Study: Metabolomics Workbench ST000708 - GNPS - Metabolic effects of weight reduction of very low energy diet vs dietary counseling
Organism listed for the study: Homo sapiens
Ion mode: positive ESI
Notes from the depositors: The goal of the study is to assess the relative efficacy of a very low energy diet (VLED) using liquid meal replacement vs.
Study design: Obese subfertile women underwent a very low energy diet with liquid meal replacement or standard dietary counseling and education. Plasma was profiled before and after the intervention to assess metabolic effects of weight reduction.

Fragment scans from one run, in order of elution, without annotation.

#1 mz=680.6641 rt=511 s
{"mz": [59.062,135.115,263.243,381.298,383.314,407.313,409.331,435.345,437.358,439.218,463.379,491.398,493.433,495.262,519.431,547.469,551.328,575.500,603.525,607.390,663.448,680.663], "h": [0.089,0.057,0.059,0.907,0.469,0.290,0.711,0.225,0.098,0.051,0.113,0.054,0.125,0.180,0.092,0.323,0.299,0.841,0.060,0.288,1.000,0.862]}

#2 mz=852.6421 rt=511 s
{"mz": [425.407,479.368,493.385,493.420,523.469,547.452,551.388,603.534,711.608,711.636,711.666,775.615,792.684,801.616,817.680,817.703,835.611,835.655,835.682,852.634], "h": [0.078,0.082,1.000,0.028,0.043,0.029,0.059,0.580,0.271,0.491,0.138,0.052,0.035,0.053,0.239,0.170,0.036,0.172,0.136,0.635]}

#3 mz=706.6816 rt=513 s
{"mz": [59.062,184.082,263.239,308.270,407.319,409.327,412.439,435.347,437.351,463.377,489.391,489.406,489.427,491.406,519.440,545.459,573.483,607.633,646.155,671.585,697.544,706.673], "h": [0.114,0.019,0.039,0.024,0.034,0.355,0.028,0.140,0.021,0.255,0.209,0.039,0.023,0.103,0.293,0.056,0.210,0.025,0.026,0.044,0.018,1.000]}

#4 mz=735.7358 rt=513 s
{"mz": [88.113,184.071,250.246,262.256,264.271,280.263,630.609,630.632,648.618,648.629,648.641,677.569,735.733], "h": [0.227,0.005,0.009,0.012,0.030,0.007,0.101,0.075,0.029,0.016,0.066,0.012,1.000]}

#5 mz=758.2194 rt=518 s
{"mz": [147.065,207.031,221.084,266.999,281.051,295.102,326.964,341.017,355.069,369.121,415.036,429.087,475.002,503.106,741.195,755.805,758.219], "h": [0.023,0.019,0.041,0.011,0.198,0.011,0.019,0.096,0.064,0.006,0.067,0.106,0.005,0.153,0.007,0.008,1.000]}

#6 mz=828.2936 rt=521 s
{"mz": [88.114,201.035,243.071,658.603,687.626,722.890,724.170,741.437,763.565,768.502,771.497,819.602,828.286], "h": [0.355,0.020,0.021,0.106,0.086,0.055,0.056,0.037,0.057,0.076,0.038,0.079,1.000]}

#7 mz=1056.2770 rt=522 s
{"mz": [223.066,266.999,281.049,297.077,341.020,355.069,371.101,415.038,429.089,445.120,503.106,519.141,1056.275], "h": [0.005,0.018,0.030,0.008,0.043,0.119,0.145,0.007,0.069,0.101,0.018,0.024,1.000]}

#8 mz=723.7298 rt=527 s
{"mz": [59.065,88.115,264.265,281.014,369.342,495.245,551.334,603.526,607.387,607.419,608.542,608.589,618.612,624.640,636.624,663.420,663.453,706.468,706.500,706.546,721.289,723.729], "h": [0.053,0.156,0.029,0.040,0.046,0.026,0.042,0.201,0.165,0.059,0.044,0.066,0.030,0.030,0.075,0.103,0.601,0.079,0.636,0.119,0.048,1.000]}

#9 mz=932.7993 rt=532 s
{"mz": [277.215,339.290,491.374,517.424,601.515,603.533,613.473,615.494,617.511,619.529,631.490,633.503,659.533,773.628,783.637,879.736,897.749,914.780,915.754,932.786], "h": [0.017,0.010,0.038,0.008,0.018,0.154,0.009,0.316,0.071,0.031,0.014,0.061,0.007,0.146,0.008,0.051,0.254,0.008,0.061,1.000]}

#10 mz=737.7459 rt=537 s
{"mz": [88.112,178.997,264.267,368.387,432.287,614.626,632.629,650.645,684.575,702.573,720.519,737.745], "h": [0.250,0.007,0.028,0.005,0.009,0.015,0.154,0.060,0.014,0.036,0.010,1.000]}

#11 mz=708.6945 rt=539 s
{"mz": [59.062,263.239,265.256,407.313,409.331,411.346,435.344,437.364,463.375,465.384,491.405,493.422,519.443,521.455,547.474,549.478,549.493,575.502,603.535,673.597,691.593,708.691], "h": [0.093,0.065,0.029,0.210,0.946,0.913,0.945,0.140,0.063,0.041,0.049,0.057,0.049,0.228,0.048,0.031,0.042,1.000,0.729,0.033,0.033,0.848]}

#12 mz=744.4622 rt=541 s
{"mz": [184.074,272.925,310.305,337.270,397.366,455.171,591.166,591.177,591.202,599.501,600.505,603.533,609.188,627.209,629.532,629.579,709.608,727.646,744.463], "h": [0.062,0.141,0.024,0.042,0.018,0.018,0.020,0.025,0.033,0.891,0.088,0.162,0.093,0.050,0.019,0.030,0.018,0.027,1.000]}

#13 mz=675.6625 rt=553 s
{"mz": [360.351,640.626,658.637,675.664], "h": [0.554,1.000,0.035,0.199]}

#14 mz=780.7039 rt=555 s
{"mz": [88.113,221.048,222.047,223.042,463.286,474.332,475.330,521.450,521.468,523.476,549.483,577.514,597.485,603.544,640.624,679.609,680.622,715.589,721.472,727.621,745.620,763.634], "h": [0.682,0.061,0.063,0.059,0.050,0.084,0.120,0.052,0.060,0.095,0.573,0.858,0.064,0.054,0.107,0.190,0.118,0.045,0.083,0.098,1.000,0.112]}

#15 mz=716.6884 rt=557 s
{"mz": [59.063,601.509,716.690], "h": [0.170,0.010,1.000]}

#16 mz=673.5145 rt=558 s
{"mz": [291.232,358.340,638.576,638.613,638.646,640.644,673.508], "h": [0.030,0.156,0.022,1.000,0.022,0.022,0.275]}

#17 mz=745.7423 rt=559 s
{"mz": [88.074,88.112,184.072,355.264,604.540,630.549,745.743], "h": [0.016,0.662,0.026,0.016,0.042,0.029,1.000]}

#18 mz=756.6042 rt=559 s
{"mz": [100.113,184.069,337.239,397.289,416.311,696.580,756.604], "h": [0.009,0.010,0.211,0.018,0.018,0.336,1.000]}

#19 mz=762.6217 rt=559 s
{"mz": [263.235,463.375,465.391,467.408,489.390,491.408,493.422,517.420,519.438,545.450,547.470,573.487,575.499,601.518,680.617,702.598,727.610,745.631], "h": [0.034,0.447,1.000,0.041,0.136,0.551,0.031,0.206,0.381,0.446,0.295,0.308,0.264,0.341,0.663,0.027,0.047,0.171]}

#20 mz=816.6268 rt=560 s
{"mz": [337.242,631.547,696.581,696.614,747.491,756.530,756.606,756.678], "h": [0.081,0.024,0.184,0.051,0.031,0.020,1.000,0.047]}

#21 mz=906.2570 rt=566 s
{"mz": [147.065,207.031,221.083,266.999,281.052,295.103,341.017,355.069,369.121,400.984,415.032,429.087,503.103,651.133,889.224,906.257], "h": [0.006,0.011,0.034,0.010,0.043,0.014,0.060,0.117,0.007,0.007,0.011,0.184,0.014,0.006,0.015,1.000]}

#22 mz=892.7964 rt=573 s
{"mz": [313.271,573.482,575.501,577.515,578.521,579.526,591.492,592.500,593.502,601.515,603.534,605.529,617.512,618.515,619.521,827.655,839.738,839.767,857.758,874.790,875.759,892.787], "h": [0.015,0.035,0.261,0.339,0.031,0.044,0.020,0.074,0.130,0.213,0.264,0.016,0.025,0.090,0.189,0.031,0.037,0.020,0.399,0.023,0.196,1.000]}

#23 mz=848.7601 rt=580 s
{"mz": [88.114,102.129,465.384,549.458,549.488,575.502,577.448,577.509,589.510,591.479,592.491,788.518,788.680,830.791,831.766,845.921,848.760], "h": [0.074,0.149,0.020,0.012,0.015,0.163,0.015,0.015,0.015,0.030,0.137,0.018,0.062,0.120,0.105,0.073,1.000]}

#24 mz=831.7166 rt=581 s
{"mz": [59.063,221.083,281.051,355.066,355.085,429.094,519.444,519.476,531.390,666.827,724.363,814.670,814.712,821.655,831.716], "h": [0.058,0.010,0.027,0.036,0.006,0.013,0.011,0.011,0.007,0.008,0.013,0.065,0.009,0.151,1.000]}

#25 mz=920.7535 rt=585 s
{"mz": [221.084,262.227,295.102,467.367,477.392,491.371,493.389,501.397,503.412,575.501,601.523,603.535,605.550,735.635,763.620,764.637,775.664,860.594,885.788,903.778,917.791,920.749], "h": [0.014,0.018,0.013,0.049,0.013,0.042,0.014,0.012,0.015,0.089,0.125,0.153,0.102,0.028,0.014,0.034,0.044,0.017,0.164,0.022,0.015,1.000]}

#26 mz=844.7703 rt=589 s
{"mz": [544.442,545.449,546.458,547.463,548.474,549.477,570.459,571.467,572.475,573.481,574.490,575.494,576.504,577.507,598.487,599.494,600.505,601.508,602.522,603.521,809.689,827.698], "h": [0.093,0.278,0.373,0.811,0.436,0.452,0.086,0.146,0.132,0.276,0.067,0.159,0.054,0.063,0.251,0.435,0.122,0.233,0.099,0.137,0.111,1.000]}

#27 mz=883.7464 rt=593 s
{"mz": [59.063,603.517,796.148,797.655,798.668,801.685,823.666,866.691,880.869,880.938,883.738], "h": [0.019,0.018,0.017,0.019,0.605,0.028,0.015,0.015,0.013,0.014,1.000]}

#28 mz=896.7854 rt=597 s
{"mz": [263.237,337.271,338.277,548.476,549.481,573.480,574.490,575.493,596.472,597.482,598.490,599.492,600.503,601.506,602.520,603.522,623.504,624.501,625.506,651.520,879.728], "h": [0.043,0.045,0.041,0.107,0.057,0.088,0.295,0.272,0.134,0.297,0.436,0.808,0.301,0.363,0.058,0.069,0.042,0.061,0.119,0.045,1.000]}

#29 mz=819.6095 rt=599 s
{"mz": [261.220,519.437,520.443,521.455,522.459,523.471,524.473,545.455,546.459,547.471,548.474,549.488,550.487,573.484,574.490,575.502,576.504,601.516,602.520,604.534,784.686,802.700], "h": [0.062,0.359,0.604,0.570,0.916,0.319,0.581,0.507,1.000,0.213,0.453,0.074,0.163,0.335,0.828,0.238,0.540,0.210,0.603,0.194,0.139,0.458]}

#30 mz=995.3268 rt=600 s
{"mz": [132.140,147.058,147.068,207.032,221.082,222.091,281.045,295.095,295.108,296.108,369.110,370.112,650.517,849.669,850.694,978.282,995.332], "h": [0.022,0.012,0.012,0.025,0.167,0.051,0.016,0.025,0.041,0.042,0.080,0.054,0.050,0.057,0.107,0.031,1.000]}

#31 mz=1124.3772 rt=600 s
{"mz": [88.113,877.694,1124.366], "h": [0.119,0.015,1.000]}

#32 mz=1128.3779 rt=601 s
{"mz": [88.113,876.709,1128.385], "h": [0.209,0.091,1.000]}

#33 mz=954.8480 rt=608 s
{"mz": [88.117,102.128,283.039,341.017,345.011,355.071,355.092,356.068,371.081,371.100,373.101,429.093,430.084,431.081,446.124,447.117,820.735,847.523,937.746,951.719,951.815,954.839], "h": [0.051,0.107,0.023,0.027,0.031,0.029,0.029,0.034,0.026,0.047,0.097,0.028,0.025,0.026,0.055,0.025,0.028,0.054,0.081,0.021,0.026,1.000]}

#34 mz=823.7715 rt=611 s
{"mz": [521.445,522.457,523.463,524.471,525.477,526.482,547.473,548.469,549.477,550.480,551.493,552.493,553.502,575.496,576.500,577.507,578.511,579.529,580.529,605.544,606.548,806.716], "h": [0.128,0.271,0.459,0.755,0.867,0.539,0.156,0.529,0.932,1.000,0.229,0.196,0.068,0.071,0.282,0.740,0.752,0.148,0.181,0.153,0.140,0.088]}

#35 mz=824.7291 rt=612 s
{"mz": [522.465,523.455,524.470,525.474,526.485,527.486,548.469,549.479,550.481,551.486,552.473,552.507,553.504,576.496,577.505,577.526,578.510,578.540,579.516,580.530,581.531,607.553], "h": [0.091,0.277,0.666,0.557,0.619,0.488,0.183,0.962,1.000,0.640,0.096,0.161,0.151,0.140,0.269,0.174,0.562,0.095,0.620,0.255,0.159,0.119]}

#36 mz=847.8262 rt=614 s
{"mz": [263.236,313.272,546.459,547.471,548.473,549.486,550.488,551.501,552.505,573.485,574.489,575.500,576.504,577.516,578.520,601.518,602.520,603.532,604.535,812.717,830.727,845.041], "h": [0.033,0.031,0.041,0.314,0.548,0.499,0.827,0.155,0.275,0.530,1.000,0.367,0.694,0.069,0.140,0.181,0.458,0.033,0.080,0.097,0.350,0.053]}

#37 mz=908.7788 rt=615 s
{"mz": [175.149,201.185,311.236,311.262,355.099,357.081,429.077,563.497,563.521,609.464,609.500,621.551,623.493,623.521,635.495,635.549,649.502,826.692,891.737,891.757], "h": [0.055,0.039,0.110,0.147,0.026,0.026,0.143,1.000,0.368,0.188,0.034,0.138,0.207,0.035,0.471,0.140,0.071,0.239,0.558,0.248]}

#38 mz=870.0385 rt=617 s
{"mz": [535.472], "h": [1.000]}

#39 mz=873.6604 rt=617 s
{"mz": [261.221,262.223,263.236,264.239,313.272,550.490,573.487,574.490,575.501,576.504,577.517,578.521,599.502,600.505,601.518,602.519,603.532,604.536,628.533,838.737,856.745,870.984], "h": [0.060,0.030,0.048,0.023,0.039,0.034,0.354,0.598,0.734,1.000,0.283,0.510,0.600,0.953,0.130,0.282,0.023,0.044,0.023,0.137,0.869,0.063]}

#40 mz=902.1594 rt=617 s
{"mz": [263.234,264.236,339.283,575.494,597.860,599.502,600.504,601.511,602.516,603.525,604.529,605.539,606.546,613.893,627.531,863.735,866.752,881.758,883.779,884.762,885.786,898.789], "h": [0.029,0.024,0.024,0.038,0.051,0.173,0.398,0.888,1.000,0.969,0.795,0.116,0.062,0.041,0.031,0.031,0.059,0.081,0.031,0.729,0.042,0.052]}

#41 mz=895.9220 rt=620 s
{"mz": [88.113,89.116,116.145,551.498,577.506,580.522,591.802,591.826,592.829,593.828,596.829,611.867,827.715,828.703,829.702,860.712,878.713,892.854], "h": [1.000,0.390,0.191,0.205,0.047,0.038,0.047,0.038,0.038,0.079,0.038,0.039,0.168,0.056,0.079,0.103,0.046,0.035]}

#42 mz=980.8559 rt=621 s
{"mz": [100.112,221.081,281.049,291.234,355.067,356.063,429.088,430.081,503.098,504.112,602.529,604.550,626.508,637.486,655.487,945.808,963.704,963.736,977.693,980.855], "h": [0.049,0.007,0.009,0.006,0.009,0.008,0.018,0.012,0.016,0.007,0.005,0.014,0.007,0.007,0.011,0.011,0.018,0.033,0.014,1.000]}

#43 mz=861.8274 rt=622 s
{"mz": [561.486,562.487,563.500,564.503,565.512,566.517,573.485,574.489,575.500,576.501,578.520,587.500,588.503,589.519,590.518,601.514,602.518,603.533,604.538,616.536,826.729,844.742], "h": [0.388,0.787,0.546,1.000,0.087,0.161,0.113,0.211,0.288,0.597,0.098,0.311,0.763,0.079,0.219,0.224,0.581,0.117,0.258,0.060,0.072,0.349]}

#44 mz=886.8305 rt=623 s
{"mz": [263.237,563.500,573.483,575.502,577.516,585.488,587.502,589.517,591.532,599.502,601.517,603.532,613.516,615.531,627.533,851.744,869.755], "h": [0.028,0.047,0.064,0.048,0.026,0.020,0.620,1.000,0.156,0.491,0.506,0.057,0.096,0.049,0.039,0.048,0.386]}

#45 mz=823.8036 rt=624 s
{"mz": [521.454,522.457,523.470,524.473,549.486,550.490,551.500,552.504,577.517,578.520,580.537,606.550,806.732,821.125], "h": [0.054,0.099,0.360,0.631,0.517,1.000,0.148,0.315,0.233,0.555,0.030,0.061,0.032,0.021]}

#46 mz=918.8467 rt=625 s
{"mz": [88.113,612.883,613.889,614.893,615.896,918.845], "h": [0.308,0.063,0.912,0.741,0.041,1.000]}

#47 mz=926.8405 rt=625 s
{"mz": [287.236,288.240,339.290,340.290,577.512,578.520,579.524,603.531,604.535,605.539,624.502,625.513,626.519,627.521,628.533,629.540,651.535,652.537,653.541,891.763,909.778,923.841], "h": [0.093,0.076,0.120,0.089,0.171,0.304,0.281,0.332,0.909,0.854,0.088,0.228,0.640,0.736,0.092,0.143,0.079,0.294,0.416,0.067,1.000,0.078]}

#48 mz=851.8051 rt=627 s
{"mz": [548.480,549.477,550.487,551.493,552.500,553.505,554.508,575.499,576.503,577.509,578.513,579.525,580.527,581.550,604.535,605.541,606.538,834.742,834.784,849.070], "h": [0.023,0.105,0.216,0.312,0.531,0.395,0.325,0.082,0.475,1.000,0.970,0.154,0.158,0.025,0.048,0.075,0.064,0.035,0.024,0.028]}

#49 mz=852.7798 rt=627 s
{"mz": [549.340,549.472,550.483,551.492,552.478,552.504,553.507,554.508,554.542,555.509,555.537,576.507,577.506,578.509,579.514,580.532,581.535,605.546,606.547,607.547,835.761,852.779], "h": [0.010,0.014,0.023,0.043,0.020,0.081,0.108,0.087,0.008,0.032,0.015,0.031,0.156,0.189,0.165,0.020,0.015,0.016,0.012,0.023,0.007,1.000]}

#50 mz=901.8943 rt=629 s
{"mz": [263.236,264.239,265.251,266.255,339.288,340.292,576.504,577.516,578.519,599.500,600.503,601.513,602.517,603.530,604.532,605.548,606.546,627.531,628.534,866.762,884.771,898.927], "h": [0.059,0.028,0.046,0.024,0.056,0.040,0.046,0.052,0.092,0.178,0.315,0.688,1.000,0.557,0.752,0.033,0.065,0.054,0.128,0.114,0.639,0.061]}

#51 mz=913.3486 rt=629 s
{"mz": [565.523,566.519,592.538,607.855,608.859,609.865,610.870,611.878,612.881,613.888,614.506,614.888,626.524,896.763,896.790,905.755,910.419], "h": [0.025,0.020,0.043,0.078,0.837,1.000,0.824,0.575,0.352,0.146,0.027,0.025,0.035,0.028,0.026,0.116,0.043]}

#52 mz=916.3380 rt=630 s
{"mz": [610.869,611.876,612.882,613.890,614.895,916.338], "h": [0.042,0.484,0.464,0.171,0.019,1.000]}

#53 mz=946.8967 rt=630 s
{"mz": [88.113,89.117,100.114,102.128,577.524,943.828], "h": [0.472,0.102,0.048,1.000,0.036,0.044]}

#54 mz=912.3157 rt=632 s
{"mz": [203.179,287.231,327.293,339.273,341.309,565.516,591.529,599.507,607.841,608.858,609.872,610.877,611.502,611.871,613.501,613.527,613.886,625.511,639.527,830.720,895.763,912.315], "h": [0.055,0.049,0.081,0.044,0.052,0.261,0.910,0.080,0.121,0.204,0.170,0.138,0.120,0.109,0.085,0.071,0.081,0.196,0.112,0.446,0.353,1.000]}

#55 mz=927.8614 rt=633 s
{"mz": [315.267,316.271,339.288,577.517,578.520,599.498,600.505,601.517,602.520,603.533,604.536,625.517,626.520,627.533,628.536,629.549,630.551,653.548,654.551,892.781,910.790,924.854], "h": [0.088,0.055,0.047,0.338,0.531,0.047,0.082,0.075,0.139,0.250,0.452,0.083,0.176,0.501,0.958,0.154,0.318,0.243,0.555,0.133,1.000,0.062]}

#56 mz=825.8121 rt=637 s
{"mz": [523.467,524.474,551.502,552.505,579.528,580.534], "h": [0.074,0.170,0.490,1.000,0.062,0.156]}

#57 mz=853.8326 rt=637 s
{"mz": [550.488,551.497,552.503,553.509,554.511,577.518,578.521,579.524,580.527,581.539,582.543,607.557,608.562,836.759], "h": [0.043,0.163,0.403,0.596,0.422,0.097,0.521,1.000,0.905,0.044,0.032,0.045,0.042,0.020]}

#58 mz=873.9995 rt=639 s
{"mz": [575.519,576.484,576.513,588.514,588.562,599.512,600.506,601.504,602.506,603.539,856.756], "h": [0.153,0.153,1.000,0.103,0.103,0.208,0.261,0.365,0.470,0.052,0.311]}

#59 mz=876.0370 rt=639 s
{"mz": [265.253,575.502,576.504,577.517,578.522,579.530,601.518,602.518,603.533,605.542,859.764], "h": [0.022,0.267,0.059,1.000,0.050,0.232,0.027,0.052,0.612,0.035,0.037]}

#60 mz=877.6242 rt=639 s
{"mz": [239.236,263.235,265.251,266.254,575.500,576.503,577.514,578.517,579.530,580.533,603.530,604.534,605.548,606.547,860.774,874.997], "h": [0.022,0.024,0.040,0.020,0.316,0.482,0.775,1.000,0.276,0.423,0.588,0.873,0.039,0.084,0.131,0.050]}

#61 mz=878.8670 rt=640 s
{"mz": [265.249,575.501,576.504,577.513,578.519,579.523,580.535,581.539,603.532,604.536,605.538,606.551,607.553,861.777,876.007], "h": [0.025,0.111,0.346,0.635,0.934,1.000,0.297,0.311,0.236,0.729,0.844,0.040,0.052,0.112,0.031]}

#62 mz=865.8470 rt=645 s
{"mz": [551.503,552.506,563.500,564.504,565.517,566.521,577.516,578.521,579.534,580.534,591.533,592.536,594.554,605.548,606.550,620.570,848.779], "h": [0.098,0.198,0.215,0.396,0.448,0.815,0.339,0.734,0.081,0.147,0.472,1.000,0.031,0.070,0.174,0.028,0.045]}

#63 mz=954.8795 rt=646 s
{"mz": [297.256,315.266,339.288,341.305,343.299,577.516,599.503,601.516,603.530,605.548,608.567,609.567,627.534,629.547,631.562,653.546,655.563,657.577,681.578,919.808,937.817,951.792], "h": [0.040,0.113,0.040,0.035,0.032,0.232,0.062,0.044,0.182,0.672,0.034,0.030,0.132,0.054,0.111,0.676,1.000,0.167,0.279,0.076,0.900,0.045]}
